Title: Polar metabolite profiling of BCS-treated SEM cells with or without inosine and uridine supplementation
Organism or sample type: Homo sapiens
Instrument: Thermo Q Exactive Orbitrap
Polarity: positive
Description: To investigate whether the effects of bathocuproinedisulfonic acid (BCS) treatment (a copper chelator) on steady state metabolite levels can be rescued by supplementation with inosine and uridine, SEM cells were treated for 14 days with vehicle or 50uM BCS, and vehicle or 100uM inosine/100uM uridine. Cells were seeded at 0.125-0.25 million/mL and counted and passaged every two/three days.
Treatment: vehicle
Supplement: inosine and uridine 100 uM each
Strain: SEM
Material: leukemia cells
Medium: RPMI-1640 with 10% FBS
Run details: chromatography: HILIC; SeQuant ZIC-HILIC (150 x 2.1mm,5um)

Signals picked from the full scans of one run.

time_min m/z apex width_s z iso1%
15.02 618.198 5.7e4 25 - -
15.04 450.930 1.2e5 23 - -
15.04 621.067 5.6e4 25 - -
15.06 618.323 6.7e4 13 - -
15.10 456.938 1.3e5 22 1 20
15.10 554.905 5.2e4 19 - -
15.12 430.000 3.3e5 23 1 18
15.12 434.956 2.0e5 22 1 15
15.18 247.093 2.0e5 6 - -
15.18 249.108 1.6e5 7 - -
15.18 231.097 8.7e4 8 - -
15.18 203.103 4.6e4 11 - -
15.27 710.649 4.4e4 22 - -
15.31 391.960 4.8e4 217 - -
15.33 712.077 6.0e4 50 - -
15.35 712.219 5.8e4 39 - -
15.53 621.067 5.7e4 21 - -
15.57 250.988 5.1e4 154 - -
15.61 116.045 8.4e4 50 - -
15.61 396.915 6.4e4 187 - -
15.61 706.224 5.0e4 32 - -
15.63 712.006 5.5e4 15 - -
15.67 798.997 1.2e5 27 1 35
15.67 134.056 7.2e4 64 - -
15.71 247.092 4.9e5 13 - -
15.71 147.076 3.0e5 11 - -
15.71 231.097 2.5e5 12 - -
15.71 258.110 1.2e5 11 - -
15.71 203.103 1.2e5 12 - -
15.73 249.108 3.7e5 5 - -
15.73 233.077 5.1e4 146 - -
15.75 119.082 4.5e4 72 - -
15.79 185.092 3.3e5 5 - -
15.79 166.071 2.5e5 5 - -
15.79 132.066 1.3e5 25 - -
15.79 201.087 1.1e5 11 - -
15.79 171.076 5.9e4 40 - -
15.79 132.077 5.5e4 13 - -
15.79 172.116 5.4e4 125 - -
15.81 232.093 5.5e4 142 - -
15.83 712.219 5.8e4 13 - -
15.83 706.081 5.8e4 18 - -
15.85 993.506 4.3e4 27 - -
15.87 261.120 6.6e4 108 - -
15.91 621.067 7.4e4 7 - -
15.91 230.027 5.0e4 136 - -
15.93 828.423 9.7e4 26 - -
15.97 138.076 4.4e4 150 - -
15.99 993.706 6.1e4 18 - -
16.01 712.076 4.4e4 24 - -
16.01 712.362 4.4e4 32 - -
16.01 618.197 4.3e4 10 - -
16.06 249.108 2.4e5 11 - -
16.06 247.093 1.9e5 11 - -
16.06 231.097 1.1e5 11 - -
16.06 828.590 6.1e4 12 - -
16.06 258.110 5.5e4 10 - -
16.08 278.211 4.3e4 122 - -
16.14 104.071 4.1e5 162 - -
16.16 176.103 3.6e5 39 - -
16.28 618.197 6.7e4 13 - -
16.28 244.023 6.2e4 182 - -
16.34 202.997 5.3e4 204 - -
16.36 400.887 5.1e4 193 - -
16.38 993.504 5.0e4 15 - -
16.38 706.081 4.5e4 30 - -
16.46 706.224 5.7e4 41 - -
16.56 164.103 4.2e5 62 - -
16.56 249.108 2.0e5 7 - -
16.56 258.110 4.5e4 10 - -
16.58 711.933 5.4e4 7 - -
16.58 712.220 4.8e4 15 - -
16.66 828.590 4.5e4 29 - -
16.68 163.071 5.1e5 32 1 6
16.68 224.979 7.7e4 173 - -
16.68 280.983 4.4e4 130 - -
16.70 119.086 2.3e5 109 - -
16.70 358.871 4.4e4 95 - -
16.73 365.105 7.4e4 143 - -
16.73 311.944 5.1e4 117 - -
16.83 618.198 4.5e4 56 - -
16.89 375.937 7.2e4 107 - -
16.93 351.937 8.2e4 104 - -
16.95 166.090 1.1e5 38 - -
17.34 147.076 6.6e5 5 - -
17.34 185.092 5.8e5 5 - -
17.34 148.060 3.4e5 5 - -
17.34 132.066 2.2e5 5 - -
17.34 221.003 1.2e5 5 - -
17.34 132.077 9.5e4 9 - -
17.34 171.076 9.2e4 5 - -
17.34 115.050 6.4e4 6 - -
